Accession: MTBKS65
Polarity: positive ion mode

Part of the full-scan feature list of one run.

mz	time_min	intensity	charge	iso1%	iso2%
205.095	17.10	5.8e4	-	-	-
246.122	17.10	3.1e4	-	-	-
205.097	17.13	3.1e5	-	-	-
246.123	17.13	1.2e5	-	-	-
466.094	17.31	4.6e5	1	17	11
369.111	17.31	2.5e5	-	-	-
483.121	17.31	1.7e5	1	18	-
449.068	17.31	5.9e4	-	-	-
369.108	17.31	5.8e4	-	-	-
817.172	17.31	5.1e4	-	-	-
931.182	17.31	4.8e4	-	-	-
369.102	17.31	4.1e4	-	-	-
544.014	17.31	3.7e4	-	-	-
914.155	17.31	3.7e4	-	-	-
1146.753	17.49	3.0e4	-	-	-
235.182	17.52	3.8e4	-	-	-
566.207	17.58	7.9e4	-	-	-
236.184	17.61	5.3e4	-	-	-
351.166	17.61	3.4e4	-	-	-
702.296	17.65	9.6e4	-	-	-
235.180	17.89	2.8e5	-	-	-
266.232	18.10	4.3e4	-	-	-
344.134	18.22	5.4e4	-	-	-
1146.752	18.28	3.5e4	-	-	-
236.184	18.31	4.6e4	-	-	-
318.156	18.45	6.2e5	1	23	-
318.149	18.45	1.2e5	1	31	-
318.153	18.45	1.2e5	1	26	-
700.280	18.61	1.3e5	-	-	-
235.180	18.69	2.9e5	1	22	-
479.078	18.77	5.4e4	-	-	-
399.112	18.77	5.4e4	-	-	-
496.089	18.77	4.2e4	-	-	-
496.098	18.77	3.6e4	-	-	-
496.105	18.80	3.4e5	-	-	-
400.125	18.80	5.8e4	-	-	-
513.131	18.80	5.8e4	-	-	-
498.101	18.80	4.0e4	-	-	-
470.105	18.90	5.9e4	-	-	-
613.126	18.98	7.8e4	-	-	-
